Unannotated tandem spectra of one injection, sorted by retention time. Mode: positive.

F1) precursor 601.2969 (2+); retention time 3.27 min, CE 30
141.066: I = 23; 143.082: I = 24; 159.076: I = 31; 171.077: I = 39; 285.120: I = 57; 414.235: I = 100; 508.264: I = 26; 618.324: I = 73; 902.473: I = 29; 1015.521: I = 23

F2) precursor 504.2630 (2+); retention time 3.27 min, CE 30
129.102: I = 5; 147.076: I = 14; 155.082: I = 5; 187.108: I = 11; 227.102: I = 4; 233.128: I = 11; 244.129: I = 100; 261.123: I = 6; 407.192: I = 4; 509.236: I = 4

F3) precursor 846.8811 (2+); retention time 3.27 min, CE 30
155.081: I = 26; 300.119: I = 22; 397.171: I = 29; 462.184: I = 39; 559.237: I = 100; 560.238: I = 21; 616.256: I = 23; 628.293: I = 29; 1134.524: I = 41; 1135.529: I = 28

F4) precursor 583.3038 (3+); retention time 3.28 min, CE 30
155.082: I = 21; 171.076: I = 26; 183.149: I = 31; 555.288: I = 43; 612.310: I = 100; 613.313: I = 30; 725.394: I = 28; 822.448: I = 17; 879.471: I = 18; 992.515: I = 20

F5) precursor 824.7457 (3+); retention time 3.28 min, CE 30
283.176: I = 20; 496.761: I = 24; 555.289: I = 20; 612.308: I = 47; 992.515: I = 100; 993.519: I = 52; 1159.079: I = 23; 1159.576: I = 26; 1162.623: I = 52; 1163.628: I = 30

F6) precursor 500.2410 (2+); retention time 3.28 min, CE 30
127.087: I = 40; 145.061: I = 16; 155.081: I = 63; 169.133: I = 13; 187.108: I = 100; 226.154: I = 8; 242.079: I = 11; 244.129: I = 59; 254.149: I = 13; 497.274: I = 14

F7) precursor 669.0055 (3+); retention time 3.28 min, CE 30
171.077: I = 37; 183.149: I = 49; 286.176: I = 49; 496.762: I = 38; 541.299: I = 48; 555.289: I = 40; 612.310: I = 100; 613.313: I = 36; 992.518: I = 77; 993.519: I = 40

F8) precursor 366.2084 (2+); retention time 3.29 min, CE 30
86.060: I = 6; 86.096: I = 100; 120.081: I = 18; 226.155: I = 6; 244.166: I = 16; 301.187: I = 7; 414.235: I = 49; 415.238: I = 8; 618.325: I = 25; 619.327: I = 8

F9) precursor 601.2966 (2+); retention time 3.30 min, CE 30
141.066: I = 28; 143.081: I = 26; 159.076: I = 31; 171.076: I = 42; 285.120: I = 34; 286.102: I = 22; 414.235: I = 100; 508.760: I = 27; 618.325: I = 69; 903.461: I = 29

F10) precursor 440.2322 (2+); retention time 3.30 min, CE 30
127.087: I = 54; 155.081: I = 100; 173.092: I = 28; 183.149: I = 48; 187.108: I = 72; 240.171: I = 17; 256.129: I = 20; 268.166: I = 20; 357.177: I = 19; 454.230: I = 17

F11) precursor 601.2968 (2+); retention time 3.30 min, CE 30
143.081: I = 30; 159.076: I = 32; 171.076: I = 42; 285.119: I = 28; 286.103: I = 25; 414.235: I = 100; 508.758: I = 35; 618.325: I = 61; 731.409: I = 27; 903.460: I = 30

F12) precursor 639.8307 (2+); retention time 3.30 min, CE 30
171.076: I = 49; 183.149: I = 35; 411.726: I = 35; 415.182: I = 39; 496.761: I = 42; 555.289: I = 43; 612.310: I = 100; 613.314: I = 34; 992.516: I = 80; 993.517: I = 40

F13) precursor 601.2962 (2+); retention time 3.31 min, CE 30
143.082: I = 30; 159.076: I = 32; 171.077: I = 40; 286.103: I = 30; 414.235: I = 100; 508.757: I = 36; 618.324: I = 63; 731.408: I = 30; 846.437: I = 25; 903.458: I = 39

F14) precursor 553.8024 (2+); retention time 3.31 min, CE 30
127.087: I = 67; 143.118: I = 100; 155.081: I = 84; 187.108: I = 75; 229.155: I = 18; 244.129: I = 38; 835.480: I = 43; 920.491: I = 25; 936.490: I = 70; 937.492: I = 29

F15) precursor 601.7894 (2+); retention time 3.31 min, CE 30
143.082: I = 28; 159.076: I = 31; 171.077: I = 39; 286.103: I = 38; 414.235: I = 100; 508.757: I = 47; 618.325: I = 63; 731.410: I = 28; 846.437: I = 29; 903.459: I = 43

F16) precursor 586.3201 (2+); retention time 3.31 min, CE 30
171.076: I = 53; 188.103: I = 19; 229.155: I = 20; 242.150: I = 33; 270.145: I = 96; 313.187: I = 15; 341.182: I = 57; 400.227: I = 24; 412.257: I = 21; 416.214: I = 100

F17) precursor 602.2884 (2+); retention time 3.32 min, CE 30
143.081: I = 34; 159.076: I = 34; 171.076: I = 48; 286.103: I = 40; 414.235: I = 100; 508.756: I = 39; 618.325: I = 59; 731.409: I = 31; 846.438: I = 29; 903.458: I = 43

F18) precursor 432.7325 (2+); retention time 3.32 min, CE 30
101.071: I = 33; 127.087: I = 42; 155.082: I = 67; 169.134: I = 39; 226.119: I = 25; 254.150: I = 25; 272.160: I = 21; 576.278: I = 59; 593.304: I = 100; 594.305: I = 26

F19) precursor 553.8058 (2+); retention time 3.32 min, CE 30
127.087: I = 72; 143.118: I = 93; 155.082: I = 100; 169.134: I = 49; 187.108: I = 69; 244.129: I = 54; 396.186: I = 29; 706.354: I = 40; 835.482: I = 45; 936.487: I = 69

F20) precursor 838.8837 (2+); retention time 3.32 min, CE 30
155.082: I = 40; 268.129: I = 26; 397.172: I = 34; 462.183: I = 41; 559.235: I = 100; 569.238: I = 25; 616.255: I = 22; 1054.534: I = 23; 1061.511: I = 23; 1118.533: I = 49

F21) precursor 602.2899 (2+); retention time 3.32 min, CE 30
143.082: I = 42; 159.076: I = 34; 171.076: I = 39; 286.103: I = 42; 414.235: I = 100; 508.756: I = 50; 618.325: I = 69; 731.411: I = 34; 846.436: I = 33; 903.457: I = 45

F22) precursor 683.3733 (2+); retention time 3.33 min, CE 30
169.133: I = 8; 171.076: I = 12; 197.128: I = 10; 268.129: I = 6; 339.203: I = 28; 343.198: I = 25; 367.197: I = 30; 400.220: I = 5; 424.219: I = 14; 513.267: I = 100

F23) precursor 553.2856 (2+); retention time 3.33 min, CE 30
127.087: I = 69; 143.118: I = 74; 155.082: I = 100; 169.133: I = 51; 187.108: I = 44; 244.129: I = 47; 396.188: I = 40; 706.352: I = 49; 834.411: I = 40; 936.490: I = 53

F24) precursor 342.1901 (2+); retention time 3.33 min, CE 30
86.096: I = 41; 90.055: I = 37; 143.118: I = 100; 147.076: I = 38; 169.134: I = 34; 171.076: I = 29; 197.128: I = 13; 268.129: I = 13; 339.202: I = 32; 367.197: I = 12

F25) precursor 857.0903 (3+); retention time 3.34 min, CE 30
183.149: I = 12; 217.118: I = 100; 256.129: I = 34; 274.140: I = 26; 442.229: I = 19; 499.251: I = 11; 564.279: I = 12; 621.298: I = 13; 1159.605: I = 11; 1194.543: I = 16

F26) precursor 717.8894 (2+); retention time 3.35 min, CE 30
171.077: I = 54; 242.150: I = 23; 270.145: I = 46; 725.394: I = 86; 726.397: I = 23; 853.453: I = 83; 854.457: I = 25; 924.489: I = 100; 925.493: I = 34; 1193.627: I = 35

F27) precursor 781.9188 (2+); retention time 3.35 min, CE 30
171.076: I = 16; 257.125: I = 21; 268.165: I = 12; 342.214: I = 25; 725.394: I = 30; 853.451: I = 27; 924.489: I = 34; 925.493: I = 12; 1193.627: I = 100; 1194.626: I = 43

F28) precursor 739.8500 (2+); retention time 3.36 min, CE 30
171.076: I = 5; 189.087: I = 100; 268.129: I = 7; 387.204: I = 5; 603.278: I = 8; 651.310: I = 5; 748.360: I = 9; 858.412: I = 5; 876.419: I = 10; 1290.614: I = 7

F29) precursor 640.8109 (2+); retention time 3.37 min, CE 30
155.082: I = 45; 171.077: I = 13; 183.150: I = 10; 229.155: I = 100; 286.176: I = 29; 342.167: I = 31; 343.169: I = 31; 397.169: I = 16; 415.182: I = 12; 797.343: I = 14

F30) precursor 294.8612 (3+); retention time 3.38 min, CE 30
102.091: I = 78; 123.117: I = 100; 136.076: I = 44; 143.094: I = 47; 193.138: I = 82; 202.107: I = 77; 216.123: I = 53; 223.487: I = 23; 302.196: I = 44; 345.238: I = 29

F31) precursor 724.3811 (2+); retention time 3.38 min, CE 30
343.161: I = 11; 411.728: I = 11; 428.256: I = 10; 496.762: I = 24; 555.288: I = 12; 612.310: I = 26; 822.445: I = 10; 879.468: I = 10; 992.516: I = 100; 993.518: I = 41

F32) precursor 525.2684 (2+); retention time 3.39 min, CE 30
127.087: I = 15; 147.076: I = 13; 155.082: I = 30; 169.134: I = 7; 215.139: I = 31; 226.119: I = 8; 244.129: I = 100; 254.150: I = 12; 272.161: I = 23; 329.182: I = 8

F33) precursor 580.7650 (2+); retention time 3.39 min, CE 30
127.086: I = 55; 155.081: I = 97; 171.076: I = 65; 177.102: I = 85; 188.103: I = 46; 226.119: I = 57; 244.129: I = 100; 258.108: I = 81; 301.150: I = 77; 699.332: I = 44

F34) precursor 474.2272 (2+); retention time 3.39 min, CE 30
120.081: I = 17; 171.076: I = 15; 177.102: I = 20; 188.103: I = 8; 189.087: I = 100; 190.091: I = 6; 254.114: I = 7; 272.124: I = 8; 284.160: I = 8; 527.281: I = 8

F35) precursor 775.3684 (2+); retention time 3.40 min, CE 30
171.076: I = 31; 189.087: I = 6; 260.124: I = 100; 261.126: I = 7; 268.130: I = 6; 651.310: I = 6; 674.315: I = 11; 748.363: I = 9; 876.418: I = 10; 1290.611: I = 9

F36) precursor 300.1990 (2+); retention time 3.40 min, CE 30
81.070: I = 8; 102.091: I = 70; 123.117: I = 46; 193.138: I = 100; 193.640: I = 23; 202.107: I = 26; 216.123: I = 40; 300.199: I = 12; 302.196: I = 24; 416.228: I = 14

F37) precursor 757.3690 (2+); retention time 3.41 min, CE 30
155.082: I = 18; 215.139: I = 22; 229.155: I = 100; 268.130: I = 21; 399.223: I = 41; 496.277: I = 76; 553.298: I = 16; 718.348: I = 17; 793.352: I = 17; 1018.456: I = 28

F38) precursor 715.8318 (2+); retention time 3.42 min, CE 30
171.076: I = 36; 188.103: I = 9; 256.165: I = 5; 260.124: I = 100; 261.127: I = 8; 318.145: I = 5; 355.197: I = 5; 455.261: I = 5; 483.256: I = 7; 577.262: I = 9

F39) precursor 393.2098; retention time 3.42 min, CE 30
70.065: I = 1; 86.097: I = 2; 120.081: I = 1; 393.209: I = 100

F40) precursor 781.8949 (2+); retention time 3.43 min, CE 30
258.145: I = 7; 286.140: I = 8; 458.188: I = 9; 496.762: I = 11; 555.290: I = 7; 612.310: I = 16; 879.471: I = 7; 992.516: I = 100; 993.519: I = 34; 1277.648: I = 8

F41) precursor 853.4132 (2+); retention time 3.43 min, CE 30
171.076: I = 57; 242.113: I = 100; 313.187: I = 41; 341.182: I = 38; 416.214: I = 51; 748.363: I = 19; 830.404: I = 18; 876.421: I = 28; 1290.613: I = 38; 1291.613: I = 20

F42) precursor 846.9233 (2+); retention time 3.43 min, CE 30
155.081: I = 62; 215.139: I = 100; 272.161: I = 63; 985.435: I = 33; 1153.524: I = 26; 1210.546: I = 51; 1211.546: I = 27; 1392.688: I = 47; 1393.689: I = 35; 1477.706: I = 27

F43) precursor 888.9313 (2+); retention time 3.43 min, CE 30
171.077: I = 61; 242.114: I = 100; 260.124: I = 28; 313.187: I = 42; 341.182: I = 38; 487.251: I = 44; 577.262: I = 23; 876.422: I = 31; 1290.613: I = 40; 1291.615: I = 31

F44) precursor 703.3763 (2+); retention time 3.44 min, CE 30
171.077: I = 81; 187.108: I = 44; 244.129: I = 33; 618.323: I = 28; 837.458: I = 44; 952.485: I = 100; 953.485: I = 36; 1049.537: I = 23; 1122.592: I = 34; 1235.640: I = 23

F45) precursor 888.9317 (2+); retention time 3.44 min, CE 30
171.076: I = 62; 242.114: I = 100; 313.187: I = 44; 341.182: I = 38; 487.251: I = 49; 819.399: I = 22; 876.421: I = 34; 901.441: I = 18; 1290.613: I = 50; 1291.617: I = 35

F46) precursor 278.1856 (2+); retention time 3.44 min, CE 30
123.117: I = 28; 140.143: I = 11; 159.065: I = 8; 171.125: I = 100; 171.627: I = 18; 202.108: I = 20; 216.123: I = 21; 232.116: I = 8; 258.170: I = 23; 278.185: I = 7

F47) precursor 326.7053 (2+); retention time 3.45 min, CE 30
70.065: I = 63; 72.081: I = 55; 86.096: I = 46; 147.076: I = 28; 169.133: I = 21; 185.165: I = 41; 197.128: I = 15; 213.160: I = 15; 227.102: I = 15; 244.129: I = 100

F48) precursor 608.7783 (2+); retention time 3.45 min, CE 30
171.076: I = 28; 177.102: I = 12; 188.103: I = 17; 189.087: I = 100; 256.166: I = 10; 284.161: I = 10; 371.156: I = 11; 460.256: I = 13; 541.225: I = 28; 729.306: I = 15

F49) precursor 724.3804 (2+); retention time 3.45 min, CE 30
155.081: I = 14; 171.076: I = 34; 343.160: I = 15; 496.763: I = 13; 612.310: I = 24; 878.482: I = 13; 879.472: I = 13; 992.517: I = 100; 993.518: I = 62; 994.515: I = 22

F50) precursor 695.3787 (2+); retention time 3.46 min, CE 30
171.076: I = 83; 187.108: I = 58; 244.129: I = 42; 610.326: I = 31; 821.464: I = 56; 936.489: I = 100; 937.492: I = 40; 976.521: I = 27; 1033.543: I = 28; 1106.592: I = 33

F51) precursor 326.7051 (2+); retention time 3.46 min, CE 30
70.065: I = 90; 72.081: I = 81; 86.096: I = 63; 147.076: I = 39; 169.133: I = 33; 185.165: I = 48; 186.168: I = 19; 197.128: I = 21; 244.129: I = 100; 245.132: I = 51

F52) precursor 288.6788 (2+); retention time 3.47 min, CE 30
70.065: I = 51; 72.081: I = 4; 86.096: I = 44; 110.071: I = 63; 116.071: I = 100; 160.608: I = 7; 178.133: I = 5; 223.155: I = 31; 251.150: I = 42; 252.154: I = 5

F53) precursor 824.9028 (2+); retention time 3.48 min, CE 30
171.076: I = 67; 189.124: I = 16; 242.114: I = 64; 268.130: I = 12; 359.193: I = 100; 748.364: I = 15; 773.384: I = 23; 876.422: I = 25; 1143.542: I = 12; 1290.610: I = 24

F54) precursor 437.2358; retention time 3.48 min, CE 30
70.065: I = 1; 86.097: I = 1; 437.236: I = 100

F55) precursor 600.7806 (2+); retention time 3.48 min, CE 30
171.077: I = 34; 173.092: I = 100; 177.102: I = 11; 188.103: I = 19; 256.166: I = 9; 284.160: I = 13; 371.157: I = 14; 460.256: I = 13; 541.226: I = 33; 713.308: I = 13

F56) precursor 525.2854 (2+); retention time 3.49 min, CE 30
127.087: I = 46; 143.118: I = 48; 155.081: I = 54; 171.113: I = 25; 183.149: I = 30; 187.108: I = 100; 244.129: I = 29; 357.177: I = 43; 454.230: I = 66; 511.248: I = 33

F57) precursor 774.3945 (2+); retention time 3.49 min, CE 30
155.082: I = 56; 215.139: I = 100; 272.161: I = 53; 841.380: I = 28; 1009.474: I = 27; 1066.492: I = 52; 1248.635: I = 62; 1249.636: I = 28; 1276.626: I = 32; 1333.647: I = 41

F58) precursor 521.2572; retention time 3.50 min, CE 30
57.918: I = 5; 70.065: I = 1; 86.096: I = 1; 521.256: I = 100

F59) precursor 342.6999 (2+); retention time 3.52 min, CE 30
72.081: I = 12; 86.096: I = 62; 116.071: I = 9; 133.061: I = 21; 213.087: I = 41; 215.139: I = 25; 230.113: I = 34; 243.134: I = 100; 244.137: I = 10; 356.218: I = 22

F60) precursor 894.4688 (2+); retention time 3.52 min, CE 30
169.134: I = 14; 254.150: I = 9; 337.187: I = 14; 422.203: I = 20; 837.458: I = 23; 952.484: I = 17; 1235.638: I = 100; 1236.638: I = 48; 1405.745: I = 18; 1406.741: I = 9

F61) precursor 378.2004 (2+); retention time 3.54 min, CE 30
86.096: I = 100; 157.061: I = 18; 167.082: I = 23; 175.071: I = 12; 183.149: I = 10; 184.108: I = 20; 203.066: I = 14; 212.103: I = 74; 229.155: I = 71; 309.145: I = 12

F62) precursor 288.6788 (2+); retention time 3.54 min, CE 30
70.065: I = 56; 86.096: I = 38; 110.071: I = 61; 116.071: I = 100; 130.065: I = 7; 160.608: I = 7; 178.134: I = 5; 223.155: I = 31; 251.150: I = 42; 252.153: I = 5

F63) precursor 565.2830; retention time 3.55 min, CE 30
70.065: I = 1; 565.283: I = 100

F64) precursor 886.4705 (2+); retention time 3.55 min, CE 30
169.133: I = 16; 337.186: I = 14; 365.181: I = 9; 422.202: I = 20; 821.463: I = 24; 936.491: I = 14; 1219.644: I = 100; 1220.644: I = 43; 1389.753: I = 18; 1390.747: I = 9

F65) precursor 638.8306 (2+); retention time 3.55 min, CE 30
155.082: I = 61; 159.076: I = 9; 187.071: I = 9; 215.139: I = 100; 226.119: I = 10; 272.160: I = 45; 283.139: I = 9; 465.285: I = 8; 493.278: I = 15; 764.436: I = 8

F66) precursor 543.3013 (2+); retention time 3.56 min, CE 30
125.060: I = 14; 127.086: I = 14; 133.086: I = 100; 134.089: I = 28; 135.091: I = 14; 155.070: I = 28; 155.082: I = 17; 156.074: I = 15; 215.139: I = 33; 272.161: I = 13

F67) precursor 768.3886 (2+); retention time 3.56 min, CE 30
155.082: I = 25; 187.071: I = 31; 255.134: I = 24; 303.130: I = 49; 343.159: I = 21; 400.182: I = 100; 457.204: I = 46; 624.335: I = 21; 710.344: I = 19; 1080.532: I = 36

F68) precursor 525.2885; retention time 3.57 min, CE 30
70.065: I = 1; 525.288: I = 100

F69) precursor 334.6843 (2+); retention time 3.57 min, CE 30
86.096: I = 49; 141.102: I = 10; 156.102: I = 12; 167.081: I = 11; 183.149: I = 8; 184.109: I = 11; 195.076: I = 10; 201.123: I = 100; 212.103: I = 61; 229.155: I = 56

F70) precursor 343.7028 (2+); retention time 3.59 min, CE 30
86.096: I = 12; 142.098: I = 7; 214.130: I = 22; 229.155: I = 47; 311.182: I = 8; 413.229: I = 11; 430.256: I = 100; 431.258: I = 20; 458.251: I = 78; 459.255: I = 17

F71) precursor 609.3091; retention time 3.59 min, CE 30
70.065: I = 1; 337.223: I = 1; 609.309: I = 100

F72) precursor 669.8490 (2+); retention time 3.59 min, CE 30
171.076: I = 13; 212.103: I = 39; 213.106: I = 16; 229.155: I = 100; 230.158: I = 36; 270.145: I = 8; 286.176: I = 7; 399.224: I = 32; 440.251: I = 10; 441.254: I = 18

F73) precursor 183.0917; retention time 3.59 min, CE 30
70.065: I = 1; 86.096: I = 1; 97.969: I = 2; 113.964: I = 1; 137.079: I = 1; 141.958: I = 1; 155.118: I = 1; 183.092: I = 100

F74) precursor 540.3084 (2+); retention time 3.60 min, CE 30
155.118: I = 12; 200.139: I = 66; 215.139: I = 100; 228.134: I = 10; 308.197: I = 13; 409.246: I = 10; 537.303: I = 13; 620.341: I = 17; 638.352: I = 16; 852.484: I = 11

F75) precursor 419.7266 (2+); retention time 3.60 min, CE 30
155.082: I = 37; 183.149: I = 32; 213.087: I = 22; 217.134: I = 18; 230.113: I = 100; 245.129: I = 14; 252.134: I = 19; 263.139: I = 46; 337.224: I = 49; 365.219: I = 17

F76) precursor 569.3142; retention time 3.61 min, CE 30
569.079: I = 1; 569.314: I = 100; 569.496: I = 1; 569.550: I = 1

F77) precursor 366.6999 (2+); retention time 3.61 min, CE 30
84.044: I = 59; 86.097: I = 33; 101.071: I = 100; 102.055: I = 53; 118.086: I = 70; 120.081: I = 58; 207.114: I = 23; 233.165: I = 54; 261.160: I = 32; 389.218: I = 24

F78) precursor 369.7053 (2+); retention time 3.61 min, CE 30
86.096: I = 16; 116.071: I = 100; 152.082: I = 10; 247.155: I = 5; 272.124: I = 8; 275.150: I = 7; 293.161: I = 18; 349.188: I = 5; 377.182: I = 9; 413.204: I = 6

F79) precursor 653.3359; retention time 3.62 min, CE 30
70.065: I = 1; 244.129: I = 1; 653.335: I = 100

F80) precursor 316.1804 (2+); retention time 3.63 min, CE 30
69.034: I = 30; 86.096: I = 17; 87.044: I = 39; 89.060: I = 100; 99.044: I = 17; 111.044: I = 15; 122.065: I = 18; 133.086: I = 33; 144.078: I = 13; 157.134: I = 31

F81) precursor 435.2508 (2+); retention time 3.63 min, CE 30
95.049: I = 13; 99.044: I = 13; 111.044: I = 31; 113.060: I = 10; 133.086: I = 100; 151.097: I = 11; 155.070: I = 20; 177.112: I = 17; 195.123: I = 11; 199.096: I = 10

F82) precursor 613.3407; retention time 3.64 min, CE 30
68.150: I = 5; 613.340: I = 100

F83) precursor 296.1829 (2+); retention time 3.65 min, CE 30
73.028: I = 24; 80.054: I = 24; 87.044: I = 6; 89.060: I = 100; 90.063: I = 4; 102.068: I = 21; 120.081: I = 3; 124.081: I = 10; 133.086: I = 42; 177.112: I = 7

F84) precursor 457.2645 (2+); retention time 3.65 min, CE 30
99.044: I = 10; 111.044: I = 26; 113.060: I = 9; 133.086: I = 100; 155.070: I = 18; 177.112: I = 16; 195.123: I = 11; 199.096: I = 13; 229.155: I = 19; 243.123: I = 11

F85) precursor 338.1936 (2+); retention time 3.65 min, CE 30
83.049: I = 6; 87.044: I = 39; 89.060: I = 100; 99.044: I = 18; 100.052: I = 7; 111.044: I = 15; 122.065: I = 18; 133.086: I = 37; 144.078: I = 10; 155.070: I = 10

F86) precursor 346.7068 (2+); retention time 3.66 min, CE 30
87.044: I = 35; 89.060: I = 100; 99.044: I = 18; 111.044: I = 13; 122.065: I = 13; 131.070: I = 7; 133.086: I = 47; 144.078: I = 10; 155.070: I = 13; 177.112: I = 7

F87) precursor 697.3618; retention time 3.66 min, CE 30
697.043: I = 1; 697.109: I = 1; 697.362: I = 100; 697.609: I = 1; 697.679: I = 1

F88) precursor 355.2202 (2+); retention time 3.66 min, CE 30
87.044: I = 26; 89.060: I = 100; 99.044: I = 16; 111.044: I = 10; 122.065: I = 9; 133.086: I = 50; 144.078: I = 9; 155.070: I = 12; 175.097: I = 6; 177.112: I = 10

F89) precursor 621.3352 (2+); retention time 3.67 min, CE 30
200.139: I = 9; 215.139: I = 100; 216.142: I = 8; 242.150: I = 11; 263.139: I = 8; 308.198: I = 14; 391.234: I = 10; 409.246: I = 8; 537.303: I = 11; 638.352: I = 15

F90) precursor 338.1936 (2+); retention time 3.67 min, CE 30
87.044: I = 38; 89.060: I = 100; 90.063: I = 14; 99.044: I = 17; 111.044: I = 13; 122.065: I = 13; 133.086: I = 33; 134.090: I = 7; 144.078: I = 7; 155.070: I = 8

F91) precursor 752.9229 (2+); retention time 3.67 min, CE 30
215.139: I = 100; 226.119: I = 38; 340.161: I = 54; 425.252: I = 16; 453.246: I = 40; 620.340: I = 21; 638.351: I = 33; 834.474: I = 15; 852.482: I = 70; 853.485: I = 21

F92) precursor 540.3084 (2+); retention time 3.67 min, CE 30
155.118: I = 10; 183.113: I = 9; 200.139: I = 55; 215.139: I = 100; 308.197: I = 11; 537.306: I = 12; 540.308: I = 21; 620.342: I = 17; 638.352: I = 17; 852.482: I = 10

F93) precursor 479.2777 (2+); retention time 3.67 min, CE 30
111.044: I = 22; 113.060: I = 9; 133.086: I = 100; 137.060: I = 9; 151.097: I = 8; 155.070: I = 17; 177.112: I = 16; 195.123: I = 12; 199.097: I = 9; 243.122: I = 7

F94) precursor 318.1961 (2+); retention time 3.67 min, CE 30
73.028: I = 24; 80.054: I = 28; 87.044: I = 8; 89.060: I = 100; 90.063: I = 4; 102.068: I = 20; 124.081: I = 10; 133.086: I = 42; 177.112: I = 7

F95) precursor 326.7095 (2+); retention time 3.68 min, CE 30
70.065: I = 5; 73.028: I = 13; 80.054: I = 19; 87.044: I = 6; 89.060: I = 100; 102.067: I = 17; 124.081: I = 10; 133.086: I = 54; 177.112: I = 13; 244.129: I = 5

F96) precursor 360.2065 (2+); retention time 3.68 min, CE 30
83.049: I = 7; 87.044: I = 39; 89.060: I = 100; 99.044: I = 17; 100.052: I = 8; 111.044: I = 14; 122.065: I = 16; 133.086: I = 42; 144.078: I = 9; 155.070: I = 11

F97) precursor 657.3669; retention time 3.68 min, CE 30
73.042: I = 5; 657.367: I = 100

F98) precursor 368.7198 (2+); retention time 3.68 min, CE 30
87.044: I = 32; 89.060: I = 100; 99.044: I = 17; 111.044: I = 12; 122.065: I = 15; 131.070: I = 7; 133.086: I = 48; 144.078: I = 11; 155.070: I = 13; 177.112: I = 9

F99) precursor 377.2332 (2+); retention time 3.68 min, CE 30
87.044: I = 26; 89.060: I = 100; 99.044: I = 15; 111.044: I = 13; 122.065: I = 12; 133.086: I = 57; 144.078: I = 10; 155.070: I = 11; 166.091: I = 9; 177.112: I = 12

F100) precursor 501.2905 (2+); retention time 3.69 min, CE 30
111.044: I = 21; 113.060: I = 8; 133.086: I = 100; 137.060: I = 9; 151.097: I = 7; 155.070: I = 14; 177.112: I = 15; 195.123: I = 9; 199.096: I = 9; 243.123: I = 8

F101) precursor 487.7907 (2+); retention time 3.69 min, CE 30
111.044: I = 17; 131.071: I = 7; 133.086: I = 100; 137.060: I = 7; 151.096: I = 10; 155.070: I = 12; 177.112: I = 20; 195.123: I = 12; 239.148: I = 8; 243.124: I = 6

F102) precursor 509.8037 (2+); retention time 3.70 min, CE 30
111.044: I = 14; 133.086: I = 100; 137.060: I = 7; 151.097: I = 7; 155.070: I = 13; 177.112: I = 21; 195.123: I = 12; 199.096: I = 8; 239.149: I = 8; 243.123: I = 9

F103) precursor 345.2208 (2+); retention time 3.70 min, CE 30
86.096: I = 28; 110.071: I = 63; 116.071: I = 28; 223.155: I = 48; 229.155: I = 56; 251.150: I = 100; 252.153: I = 12; 364.235: I = 9; 433.292: I = 10; 461.287: I = 34

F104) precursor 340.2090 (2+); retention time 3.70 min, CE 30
73.028: I = 22; 80.054: I = 27; 87.044: I = 8; 89.060: I = 100; 90.063: I = 4; 102.067: I = 22; 124.081: I = 12; 133.086: I = 43; 146.094: I = 4; 177.112: I = 7

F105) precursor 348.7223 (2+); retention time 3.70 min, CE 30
80.054: I = 20; 87.044: I = 8; 89.060: I = 100; 90.063: I = 3; 102.067: I = 19; 124.081: I = 10; 133.086: I = 56; 146.094: I = 3; 155.099: I = 4; 177.112: I = 13

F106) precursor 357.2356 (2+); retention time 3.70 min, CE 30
80.054: I = 16; 87.044: I = 7; 89.060: I = 100; 102.067: I = 19; 124.081: I = 15; 133.086: I = 71; 146.094: I = 4; 155.099: I = 8; 177.112: I = 22; 221.138: I = 4

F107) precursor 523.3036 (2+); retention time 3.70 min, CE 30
111.044: I = 20; 113.060: I = 10; 131.070: I = 7; 133.086: I = 100; 137.060: I = 9; 155.070: I = 13; 177.112: I = 17; 195.122: I = 8; 199.096: I = 8; 243.123: I = 7

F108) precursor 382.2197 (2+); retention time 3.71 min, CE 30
83.049: I = 7; 87.044: I = 36; 89.060: I = 100; 99.044: I = 17; 111.044: I = 14; 122.065: I = 15; 133.086: I = 43; 144.078: I = 10; 155.070: I = 9; 177.112: I = 7

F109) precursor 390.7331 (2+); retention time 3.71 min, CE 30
87.044: I = 33; 89.060: I = 100; 99.044: I = 17; 111.044: I = 13; 122.065: I = 14; 131.070: I = 7; 133.086: I = 52; 144.078: I = 9; 155.070: I = 11; 177.112: I = 11

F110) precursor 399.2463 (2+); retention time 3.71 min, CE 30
87.044: I = 30; 89.060: I = 100; 99.044: I = 17; 111.044: I = 12; 122.065: I = 10; 133.086: I = 59; 144.078: I = 8; 155.070: I = 13; 166.091: I = 7; 177.112: I = 15

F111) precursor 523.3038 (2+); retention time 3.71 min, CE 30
111.044: I = 19; 131.070: I = 7; 133.086: I = 100; 137.060: I = 7; 151.096: I = 6; 155.070: I = 13; 177.112: I = 18; 195.123: I = 8; 199.097: I = 7; 239.149: I = 6

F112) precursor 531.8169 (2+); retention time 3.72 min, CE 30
111.044: I = 14; 113.060: I = 6; 131.070: I = 6; 133.086: I = 100; 155.070: I = 11; 177.112: I = 21; 195.123: I = 10; 199.096: I = 6; 239.149: I = 9; 243.122: I = 7

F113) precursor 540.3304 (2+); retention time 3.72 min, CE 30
131.070: I = 7; 133.086: I = 100; 151.097: I = 7; 155.070: I = 12; 177.112: I = 22; 195.123: I = 14; 199.096: I = 8; 215.139: I = 10; 239.149: I = 9; 243.123: I = 7

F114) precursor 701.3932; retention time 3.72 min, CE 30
77.934: I = 5; 701.393: I = 100

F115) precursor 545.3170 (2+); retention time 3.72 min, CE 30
131.070: I = 7; 133.086: I = 100; 134.089: I = 5; 137.060: I = 9; 151.097: I = 5; 155.070: I = 14; 177.112: I = 17; 195.123: I = 7; 199.097: I = 8; 243.122: I = 6

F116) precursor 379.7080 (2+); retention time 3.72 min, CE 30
89.060: I = 100; 102.055: I = 33; 118.086: I = 67; 133.086: I = 69; 143.118: I = 34; 217.133: I = 63; 227.103: I = 56; 245.129: I = 51; 268.165: I = 27; 344.182: I = 26

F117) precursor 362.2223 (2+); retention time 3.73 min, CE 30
80.054: I = 25; 87.044: I = 10; 89.060: I = 100; 90.063: I = 3; 102.067: I = 20; 124.081: I = 11; 133.086: I = 48; 177.112: I = 8

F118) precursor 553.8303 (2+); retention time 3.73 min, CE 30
133.086: I = 100; 155.070: I = 11; 177.112: I = 21; 195.124: I = 9; 200.139: I = 9; 229.155: I = 21; 239.149: I = 7; 243.123: I = 8; 326.208: I = 69; 327.208: I = 11

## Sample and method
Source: Lacticaseibacillus casei
MS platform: Thermo Orbitrap Exploris 120
Dose: 1.5 mM
Treatment: hydrogen peroxide oxidative stress
Medium: MRS
Method: positive ion mode, reversed phase
Time: 2 hours
Genotype: wild type
Material: bacterial cells
Title: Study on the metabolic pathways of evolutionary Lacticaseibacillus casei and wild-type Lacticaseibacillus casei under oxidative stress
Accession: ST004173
